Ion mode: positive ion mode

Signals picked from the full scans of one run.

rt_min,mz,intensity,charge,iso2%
17.98,297.899,1.4e1,-,-
17.98,456.736,5.1e0,-,-
17.98,143.048,4.1e0,-,-
17.99,145.941,2.9e1,-,-
17.99,409.800,1.5e1,-,-
17.99,451.790,1.5e1,-,-
17.99,217.862,1.2e1,-,-
17.99,165.990,1.1e1,-,-
17.99,667.638,8.1e0,-,-
17.99,100.965,6.1e0,-,-
17.99,244.882,3.1e1,-,-
17.99,493.756,1.0e1,-,-
18.00,299.915,3.0e1,-,-
18.00,148.475,1.3e1,-,-
18.01,256.899,4.2e1,-,-
18.01,260.887,3.3e1,-,-
18.01,404.814,2.1e1,-,-
18.01,173.877,9.1e0,-,-
18.01,236.949,9.1e0,-,-
18.02,136.462,1.2e1,-,-
18.02,206.439,1.2e1,-,-
18.02,121.962,5.1e0,-,-
18.03,110.526,3.1e1,-,-
18.03,406.804,2.9e1,-,-
18.03,105.964,7.9e0,-,-
18.04,480.729,3.1e1,1,-
18.04,137.990,2.1e1,-,-
18.04,525.724,1.5e1,-,-
18.05,100.512,2.2e1,-,-
18.05,185.921,1.3e1,-,-
18.05,286.900,8.1e0,-,-
18.05,714.552,7.1e0,-,-
18.05,509.735,2.6e1,-,-
18.05,124.962,1.1e1,-,-
18.05,265.879,8.1e0,-,-
18.05,536.696,4.7e0,-,-
18.06,183.992,2.6e1,-,-
18.06,137.999,1.2e1,-,-
18.06,365.813,1.0e1,-,-
18.07,126.969,2.1e1,-,-
18.07,125.972,9.4e0,-,-
18.08,285.907,2.2e1,-,-
18.08,138.998,1.5e1,-,-
18.08,153.956,1.1e1,-,-
18.09,263.877,3.7e1,-,-
18.09,305.907,2.3e1,-,-
18.09,102.101,1.6e1,-,-
18.09,552.656,1.0e1,-,-
18.09,176.981,6.1e0,-,-
18.10,206.435,6.1e0,-,-
18.10,480.741,3.0e1,-,-
18.10,361.812,1.8e1,-,-
18.10,185.925,1.6e1,-,-
18.11,112.022,2.1e1,-,-
18.11,217.874,1.2e1,-,-
18.11,525.716,1.1e1,-,-
18.11,407.794,1.0e1,-,-
18.11,165.993,6.4e0,-,-
18.11,671.649,5.1e0,-,-
18.11,595.638,5.1e0,-,-
18.12,103.959,1.1e1,-,-
18.12,105.970,4.1e0,-,-
18.14,453.787,2.4e1,-,-
18.14,108.969,8.9e0,-,-
18.15,156.970,1.7e1,-,-
18.15,409.793,1.4e1,-,-
18.15,236.951,6.1e0,-,-
18.15,101.013,6.1e0,-,-
18.16,145.933,1.7e1,-,-
18.16,422.832,6.1e0,-,-
18.16,140.956,1.9e1,-,-
18.16,285.901,1.9e1,-,-
18.16,288.901,1.9e1,-,-
18.16,131.938,9.8e0,-,-
18.16,554.698,4.1e0,-,-
18.17,263.874,3.4e1,-,-
18.17,117.943,1.2e1,-,-
18.17,110.523,1.1e1,-,-
18.17,157.980,7.1e0,-,-
18.18,145.941,3.3e1,-,-
18.18,112.523,4.1e0,-,-
18.19,238.378,9.1e0,-,-
18.19,124.969,8.1e0,-,-
18.20,276.910,2.3e1,-,-
18.20,102.092,1.6e1,-,-
18.20,202.024,7.1e0,-,-
18.21,127.461,4.1e0,-,-
18.21,248.872,1.5e1,-,-
18.21,105.965,7.1e0,-,-
18.21,101.508,6.1e0,-,-
18.22,160.994,1.1e1,-,-
18.22,155.973,5.1e0,-,-
18.22,245.875,5.1e0,-,-
18.23,256.900,1.4e1,-,-
18.24,140.955,1.2e1,-,-
18.25,318.795,1.3e1,-,-
18.26,301.905,1.2e1,-,-
18.27,208.951,4.1e0,-,-
18.28,241.889,1.8e1,-,-
18.29,303.899,2.4e1,-,-
